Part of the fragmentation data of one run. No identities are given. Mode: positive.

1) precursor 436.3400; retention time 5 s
High (> 50 %):
149.0221
Mid (10–50 %):
148.0249, 148.0357, 148.0413, 148.0470, 167.0323
Low (≤ 10 %):
148.0141, 148.0195, 148.0301, 152.9209, 193.8804, 221.1045, 235.2980, 273.1375, 277.1318, 332.7342, 403.3436, 408.2223

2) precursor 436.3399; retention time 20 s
High (> 50 %):
149.0220
Mid (10–50 %):
167.0323
Low (≤ 10 %):
136.9777, 204.8799, 208.8931, 277.7917, 280.9320, 348.6553, 353.9557

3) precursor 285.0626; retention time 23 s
High (> 50 %):
203.0208, 220.9039
Mid (10–50 %):
141.0212, 148.0353, 159.0314, 185.0103, 192.9093, 202.8937, 210.8817, 210.9194, 221.0312, 233.8974, 238.8762, 238.9144, 243.9193, 257.0672, 261.8933, 285.0619
Low (≤ 10 %):
148.0193, 148.0246, 148.0298, 148.0412, 148.0463, 148.0517, 184.7929, 184.8829, 189.9018, 204.8124, 209.7869, 228.8918, 239.0569, 245.2899, 249.1095

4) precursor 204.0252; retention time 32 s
High (> 50 %):
181.0091
Mid (10–50 %):
153.0143, 163.0257, 171.0249, 173.0038, 180.9583, 182.9881
Low (≤ 10 %):
125.0013, 126.0537, 135.0307, 137.0584, 138.0533, 162.9479, 162.9919, 198.9685, 204.0248

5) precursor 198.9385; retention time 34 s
High (> 50 %):
125.0014, 130.0157, 134.9977
Mid (10–50 %):
148.0259, 153.0080, 158.0014, 158.0131, 176.0119, 176.0236
Low (≤ 10 %):
148.0170, 153.0312, 158.0285

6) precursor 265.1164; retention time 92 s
High (> 50 %):
265.1143
Mid (10–50 %):
170.0796, 219.1102, 247.1049
Low (≤ 10 %):
120.0797, 122.0700, 126.0535, 128.0694, 152.0689, 162.0896, 163.0848, 173.1052, 174.0769, 174.1134, 175.0848, 175.1211, 177.0892, 177.1004, 179.0798, 187.0846, 188.0898, 191.0796, 191.1158, 201.1002, 203.0796, 203.1160, 205.0949, 206.0786, 219.0745, 219.1470, 221.1265, 229.0947, 237.1203, 247.0690, 247.1418, 248.1251

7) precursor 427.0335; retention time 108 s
High (> 50 %):
427.0325
Mid (10–50 %):
269.1107, 271.1264
Low (≤ 10 %):
212.0533, 213.0850, 223.1057, 239.1004, 241.1161, 244.0794, 253.1160, 257.0744, 283.1261, 285.1056, 299.1211, 300.1290, 409.1184

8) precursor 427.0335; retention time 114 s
High (> 50 %):
427.0326
Mid (10–50 %):
269.1108, 271.1265
Low (≤ 10 %):
197.0539, 212.0536, 213.0848, 223.1052, 239.1006, 241.1163, 244.0798, 253.1163, 257.0753, 283.1268, 285.1058, 299.1212, 300.1291, 363.1025, 409.1180, 409.1567

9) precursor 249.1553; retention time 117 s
High (> 50 %):
249.1543
Mid (10–50 %):
189.1005, 203.1160, 231.1107, 231.1470
Low (≤ 10 %):
163.0853, 164.0930, 176.1052, 186.0896, 186.1260, 188.0929, 188.1417, 202.1206, 203.0797, 205.1317, 207.1100, 214.1205, 217.0952, 231.0746

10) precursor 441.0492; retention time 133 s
High (> 50 %):
441.0480
Mid (10–50 %):
283.1263, 285.1419
Low (≤ 10 %):
211.0694, 223.1057, 226.0689, 227.1006, 237.0847, 241.1162, 251.1006, 253.1159, 258.0950, 265.1156, 267.1317, 271.0901, 297.1420, 299.1211, 313.1366, 314.1446, 423.1323, 426.0246

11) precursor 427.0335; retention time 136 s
High (> 50 %):
427.0326
Mid (10–50 %):
269.1108, 271.1264
Low (≤ 10 %):
212.0535, 213.0850, 223.1056, 237.0848, 239.1007, 241.1159, 244.0795, 253.1159, 257.0748, 283.1267, 285.1060, 299.1213, 300.1288, 303.0833, 317.0988, 345.0928, 345.1288, 363.1017, 391.1010, 409.1107, 409.1550

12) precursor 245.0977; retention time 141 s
High (> 50 %):
245.0986
Mid (10–50 %):
227.0792
Low (≤ 10 %):
125.0584, 129.1008, 131.0842, 135.0791, 144.1004, 147.0790, 153.0532, 157.0996, 167.0686, 181.0838, 184.0739, 185.0943, 199.0735, 199.0848, 200.1048, 209.0686, 213.0660, 217.0836, 217.0953, 227.1155, 228.0638

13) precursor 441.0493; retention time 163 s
High (> 50 %):
441.0483
Mid (10–50 %):
283.1264, 285.1420
Low (≤ 10 %):
223.1058, 226.0692, 237.0849, 239.1009, 240.0848, 241.1164, 251.1005, 253.1160, 258.0948, 265.1161, 267.1316, 271.0907, 297.1421, 299.1212, 313.1368, 314.1445, 377.1207, 405.1159, 423.1325

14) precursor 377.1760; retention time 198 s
High (> 50 %):
377.1716
Mid (10–50 %):
345.1423
Low (≤ 10 %):
148.0315, 148.0389, 173.0943, 197.0936, 209.0942, 211.1097, 215.1045, 225.0887, 225.1253, 227.1039, 229.1201, 239.1045, 243.0993, 253.0839, 253.1198, 257.1146, 267.1355, 271.0922, 271.1307, 285.1071, 285.1464, 299.0887, 299.1223, 313.1024, 313.1385, 317.1488, 331.1147, 331.1522, 336.1060, 336.1398, 341.1341, 345.1089, 359.1194, 359.1565

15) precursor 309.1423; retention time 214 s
High (> 50 %):
309.1443
Mid (10–50 %):
120.0798, 161.0947, 175.0740, 175.1103, 180.1004, 189.0893, 203.0686, 203.1051, 217.0840, 217.1204, 231.0994, 236.1138, 245.1145, 249.1076, 249.1217, 263.0886, 263.1234, 264.1208, 273.1087, 277.1157, 277.1516, 291.1194, 291.1356, 292.1154
Low (≤ 10 %):
133.1002, 145.1001, 147.0792, 157.0998, 185.0946, 187.1100, 199.1100, 220.1315, 235.1057, 263.1380, 265.1524

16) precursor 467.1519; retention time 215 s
High (> 50 %):
467.1525
Mid (10–50 %):
297.1096, 299.1243, 325.1035, 343.1130, 357.1284, 371.1086, 385.1245, 385.1615, 389.1234, 403.1374, 403.1730, 407.1366, 413.1571, 417.1213, 421.1482, 431.1325, 431.1684, 435.1344, 435.1730, 449.1046, 449.1464, 449.1841
Low (≤ 10 %):
283.0939, 311.1253, 329.1339, 353.0975, 357.0912, 371.1449, 375.1425, 399.1066, 413.1203, 417.1589, 432.1654, 450.1440, 450.1707

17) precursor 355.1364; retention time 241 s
High (> 50 %):
231.0995, 259.0942, 277.1042, 291.1200, 309.1297, 319.1140, 337.1234, 355.1313
Mid (10–50 %):
161.0946, 173.0945, 175.0738, 185.0942, 187.1100, 189.0892, 191.1050, 203.0686, 203.1048, 205.0841, 213.0891, 215.1052, 217.0840, 217.1203, 235.0944, 245.0785, 245.1149, 249.1098, 263.0891, 263.1248, 273.1098, 273.1461, 287.0888, 295.1130, 305.0978, 319.1499, 323.1096, 337.1627

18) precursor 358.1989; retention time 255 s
High (> 50 %):
358.1983
Mid (10–50 %):
148.1108
Low (≤ 10 %):
203.1048, 217.0841, 217.1208, 219.0997, 231.0993, 235.0945, 245.0793, 245.1148, 249.1098, 257.1150, 259.1305, 263.0892, 263.1257, 266.0984, 277.1053, 277.1408, 280.1137, 281.0988, 291.0838, 291.1208, 295.1154, 295.1520, 305.0988, 305.1355, 309.0942, 317.0960, 317.1312, 323.1100, 323.1456, 326.1208, 326.1724, 340.1349, 341.1205, 341.1571

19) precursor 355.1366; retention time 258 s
High (> 50 %):
231.0996, 277.1046, 291.1198, 337.1247, 355.1327
Mid (10–50 %):
173.0944, 175.0740, 185.0944, 187.1100, 189.0893, 203.1048, 205.0842, 207.0998, 213.0893, 215.1048, 217.0840, 217.1204, 219.0994, 233.1150, 235.0945, 245.0783, 245.1149, 249.1100, 259.0941, 259.1305, 263.0889, 263.1249, 273.1092, 291.1562, 295.1125, 305.0984, 309.1300, 319.1146, 319.1507, 323.1069, 337.1597

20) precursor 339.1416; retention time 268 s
High (> 50 %):
261.1095, 321.1296, 339.1378
Mid (10–50 %):
145.0999, 159.0789, 159.1154, 173.0945, 177.0894, 187.0735, 187.1099, 189.0892, 191.0688, 191.1051, 201.0891, 205.0844, 205.1204, 215.1047, 217.1203, 219.0997, 229.0837, 229.1201, 233.0785, 233.1152, 243.0993, 247.0938, 247.1304, 257.1150, 275.1252, 275.1613, 279.1186, 289.1035, 293.1349, 303.1199, 303.1560, 307.1139, 321.1651

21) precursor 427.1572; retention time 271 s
High (> 50 %):
289.1042, 303.1196, 331.1148, 349.1242, 377.1190, 391.1357, 409.1466, 427.1535
Mid (10–50 %):
215.1044, 229.0834, 229.1204, 243.0994, 245.1151, 257.1152, 261.1096, 271.0941, 271.1300, 275.1252, 285.1097, 287.1256, 299.0889, 313.1045, 317.0992, 317.1342, 321.1292, 331.1503, 335.1086, 345.1307, 359.1096, 363.1405, 367.1333, 381.1483, 391.1721, 392.1400, 395.1311, 410.1469

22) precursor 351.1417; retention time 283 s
High (> 50 %):
351.1376
Mid (10–50 %):
157.0997, 173.0945, 175.1100, 185.0945, 185.1310, 187.1101, 199.1098, 201.1256, 203.1048, 213.0892, 213.1256, 215.1047, 217.1204, 227.1046, 229.1199, 231.0997, 231.1358, 241.1198, 245.1149, 255.0992, 259.0935, 259.1302, 269.1154, 273.1093, 273.1453, 287.1250, 287.1612, 291.1185, 305.1348, 315.1200, 315.1557, 319.1124, 333.1292, 333.1655
Low (≤ 10 %):
277.1033

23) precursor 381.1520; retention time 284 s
High (> 50 %):
381.1484
Mid (10–50 %):
173.0945, 197.0944, 201.0890, 203.1049, 213.1257, 215.1048, 229.1202, 231.0997, 233.1152, 239.1044, 243.0991, 243.1357, 257.1150, 259.1302, 261.1093, 271.0936, 271.1303, 275.1252, 285.1095, 285.1457, 289.1033, 289.1410, 299.1251, 303.1195, 303.1552, 317.1351, 317.1700, 321.1292, 331.1140, 335.1450, 345.1301, 345.1663, 349.1205, 363.1396, 363.1765

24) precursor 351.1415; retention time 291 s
High (> 50 %):
351.1384
Mid (10–50 %):
171.1153, 185.0944, 189.0894, 199.1099, 203.1049, 213.0890, 217.0841, 217.1201, 227.1046, 231.0996, 241.1200, 245.0786, 245.1149, 255.0991, 259.0938, 259.1299, 273.1090, 273.1458, 287.1252, 287.1616, 291.1188, 305.1352, 315.1190, 315.1564, 319.1144, 333.1293, 333.1651
Low (≤ 10 %):
173.0944, 175.0739, 213.1253, 231.1357, 245.1516, 289.1405, 301.1023, 305.1704

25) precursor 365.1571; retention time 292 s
High (> 50 %):
365.1541
Mid (10–50 %):
157.0996, 171.1151, 185.0944, 199.1096, 213.0891, 213.1254, 215.1048, 217.0837, 217.1206, 227.1046, 231.0995, 241.0836, 241.1202, 243.1358, 245.1146, 255.0991, 255.1353, 259.0940, 259.1304, 269.1146, 273.1091, 273.1459, 287.0880, 287.1250, 301.1407, 305.1328, 315.1190, 319.1155, 319.1510, 329.1353, 329.1707, 333.1298, 347.1078, 347.1448, 347.1803

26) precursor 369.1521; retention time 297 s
High (> 50 %):
231.0994, 245.1148, 259.0941, 273.1098, 291.1195, 305.1354, 319.1147, 351.1401, 369.1483
Mid (10–50 %):
173.0946, 175.0739, 185.0943, 187.1101, 189.0891, 191.1049, 203.1048, 213.0892, 217.0841, 217.1201, 219.0998, 227.1047, 231.1358, 249.1097, 259.1304, 263.1252, 273.1458, 277.1012, 277.1195, 277.1405, 287.1255, 309.1298, 323.1450, 333.1303, 333.1664, 337.1247, 337.1393

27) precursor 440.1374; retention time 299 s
High (> 50 %):
163.0587, 405.1516, 423.1617
Mid (10–50 %):
243.0480, 261.0583, 285.1094, 293.0839, 299.1256, 317.1347, 327.1204, 331.1510, 345.1307, 355.1149, 359.1460, 362.1276, 362.1588, 363.1404, 373.1253, 376.1406, 377.1564, 380.1310, 387.1410, 387.1773, 390.1196, 390.1536, 391.1358, 399.1391, 404.1721, 405.1162, 405.1871, 408.1288, 408.1622, 422.1458, 422.1795, 423.1257, 423.1975

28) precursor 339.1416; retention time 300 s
High (> 50 %):
261.1096, 321.1300, 339.1383
Mid (10–50 %):
159.0790, 163.0738, 173.0944, 175.0737, 175.1101, 177.0897, 187.1100, 191.1049, 201.0892, 203.1047, 205.0841, 205.1201, 215.1049, 217.1206, 219.0997, 229.0838, 233.1151, 243.0995, 243.1356, 247.0941, 247.1304, 261.1458, 275.1250, 275.1620, 279.1192, 281.1916, 289.1038, 293.1354, 303.1196, 303.1565, 307.1129, 321.1655, 321.2508

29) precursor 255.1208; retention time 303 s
High (> 50 %):
135.0793, 149.0584, 163.0739, 223.0944, 255.1182
Mid (10–50 %):
121.0638, 149.0948, 177.0894, 181.0843, 191.0684, 195.0997, 205.0841, 209.1154, 237.1101
Low (≤ 10 %):
121.1001, 123.0794, 131.0844, 133.1000, 135.0427, 135.1157, 137.0950, 139.0740, 145.0635, 153.0535, 153.0895, 159.0788, 161.0943, 163.1104, 167.0687, 177.1257, 191.1047, 195.0638, 205.1202, 219.0994, 219.1362, 237.1465

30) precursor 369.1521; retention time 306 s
High (> 50 %):
231.0995, 245.1150, 273.1099, 291.1198, 305.1352, 319.1147, 351.1401, 369.1480
Mid (10–50 %):
157.0997, 161.0945, 175.0739, 185.0945, 187.1101, 189.0894, 191.1049, 199.1095, 203.1048, 213.0891, 217.0842, 217.1206, 227.1046, 249.1099, 259.0941, 259.1303, 263.1255, 277.1047, 277.1406, 287.1249, 301.1045, 305.0990, 309.1309, 323.1447, 333.1303, 333.1662, 337.1230, 351.1781

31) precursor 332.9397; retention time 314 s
High (> 50 %):
301.8971
Mid (10–50 %):
220.9815, 222.9794
Low (≤ 10 %):
289.8973, 315.1558, 332.9391

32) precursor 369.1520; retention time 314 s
High (> 50 %):
291.1201, 369.1484
Mid (10–50 %):
173.0946, 175.0738, 185.0944, 187.1100, 189.0893, 201.1256, 203.1048, 205.0840, 213.0892, 217.0842, 217.1204, 221.1156, 227.1048, 231.0995, 231.1358, 245.1151, 249.1098, 259.0944, 259.1304, 263.1252, 273.1098, 277.1040, 277.1405, 287.1252, 301.1042, 305.1351, 309.1290, 319.1149, 323.1453, 333.1300, 333.1660, 337.1239, 351.1400, 351.1773

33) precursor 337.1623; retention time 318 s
High (> 50 %):
337.1587
Mid (10–50 %):
145.1000, 157.0997, 171.1152, 173.0945, 175.0737, 185.0943, 187.1100, 189.0892, 199.0733, 199.1099, 203.1049, 213.1255, 217.0843, 217.1206, 227.1050, 231.0995, 231.1357, 241.1201, 245.1148, 245.1513, 259.0937, 259.1305, 273.1097, 273.1463, 277.1038, 277.1185, 277.1407, 277.1560, 287.1252, 291.1201, 291.1562, 301.1411, 305.0974, 319.1143, 319.1511

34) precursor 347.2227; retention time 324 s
High (> 50 %):
347.2215
Low (≤ 10 %):
133.1000, 147.0789, 149.0582, 157.0999, 167.0689, 171.1151, 175.1098, 179.1051, 185.0945, 185.1309, 189.1623, 195.1147, 199.1096, 213.0896, 213.1249, 227.1047, 227.1413, 241.1201, 245.1149, 255.0979, 255.1353, 259.1304, 269.1145, 269.1513, 280.1236, 283.1302, 283.1669, 287.1245, 287.1609, 301.1404, 301.1766, 311.1249, 311.1609, 329.1342, 329.1709

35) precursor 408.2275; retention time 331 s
High (> 50 %):
408.2274
Mid (10–50 %):
391.1724
Low (≤ 10 %):
145.0996, 161.0947, 183.1151, 201.1254, 215.1045, 285.1460, 313.1405, 316.1171, 327.1565, 330.1380, 330.1703, 331.1508, 341.1355, 344.1525, 345.1299, 345.1668, 348.1421, 348.1785, 355.1509, 358.1302, 359.1454, 362.1610, 367.1337, 367.1715, 372.1481, 372.1826, 373.1248, 373.1620, 376.1379, 376.1705, 390.1569, 390.1898, 391.1350, 391.2076

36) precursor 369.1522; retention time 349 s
High (> 50 %):
189.0891, 203.1047, 231.0996, 245.1152, 259.0945, 273.1098, 277.1046, 291.1201, 319.1147, 337.1247, 351.1397, 369.1469
Mid (10–50 %):
173.0947, 177.0894, 187.1098, 199.0733, 213.0891, 217.0839, 217.1205, 231.1357, 245.1517, 249.1104, 259.1303, 263.1254, 273.1463, 277.1404, 287.0894, 291.1567, 305.1356, 305.1712, 309.1284, 319.1506, 323.1453, 333.1303, 333.1656, 351.1766

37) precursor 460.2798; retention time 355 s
High (> 50 %):
460.2777
Mid (10–50 %):
254.2089, 406.2915, 424.3020
Low (≤ 10 %):
248.1625, 287.1260, 305.1360, 315.1208, 333.1306, 347.1454, 351.1417, 361.1259, 365.1563, 375.1416, 379.1368, 391.2700, 392.2769, 393.1525, 407.1678, 410.2877, 411.1260, 411.1622, 414.1908, 419.1291, 419.1657, 419.2021, 425.1412, 425.1782, 425.2141, 428.1706, 442.1869, 442.2251

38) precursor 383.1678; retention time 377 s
High (> 50 %):
231.0996, 245.1153, 259.1305, 273.1099, 287.1255, 291.1202, 305.1355, 333.1302, 351.1403, 383.1640
Mid (10–50 %):
173.0946, 189.0892, 199.1099, 203.1050, 213.0890, 217.1204, 219.0996, 227.1044, 229.1203, 231.1360, 241.1203, 245.0790, 249.1104, 255.0991, 259.0945, 263.1258, 277.1048, 277.1408, 287.1616, 301.1051, 319.1512, 323.1447, 337.1600, 347.1452, 347.1811, 365.1550

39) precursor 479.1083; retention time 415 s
High (> 50 %):
479.1075
Mid (10–50 %):
131.0844, 133.1000, 143.0842, 157.0997, 191.1054, 211.1461, 251.1232, 281.1147, 341.1353, 341.1714, 355.1508, 359.1451, 365.1725, 369.1302, 369.1663, 373.1617, 383.1461, 383.1819, 387.1419, 387.1766, 401.1584, 401.1910, 411.1771, 415.1727, 419.1666, 429.1515, 429.1877, 433.1825, 433.2194, 443.1662, 443.2027, 447.1608, 447.1979, 461.1771, 461.2136

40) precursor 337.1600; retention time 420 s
High (> 50 %):
337.1587
Mid (10–50 %):
259.1303
Low (≤ 10 %):
145.0996, 157.0995, 161.0947, 171.1154, 173.0943, 175.1100, 185.0945, 189.0893, 189.1259, 199.1101, 203.1049, 213.1253, 217.0844, 217.1203, 227.1046, 231.0996, 231.1359, 241.1201, 245.0793, 245.1149, 245.1511, 259.1664, 263.1255, 273.0968, 273.1464, 277.1408, 287.1253, 291.1567, 296.1136, 301.1404, 305.1350, 305.1708, 319.1510, 319.1869

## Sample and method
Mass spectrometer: Orbitrap Fusion
Study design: Interlaboratory comparison of LC-MS profiling of marine dissolved organic matter and algal extracts. Samples include algal extract alone, a marine DOM matrix, and mixtures of algal extract with the matrix at different proportions.
Preparation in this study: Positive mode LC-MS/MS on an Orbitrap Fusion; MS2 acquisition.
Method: positive mode, MS2, Orbitrap Fusion
Title: DOM Interlab-LCMS 2021 - lab20
Keywords: Marine DOM, algal extracts, interlab study
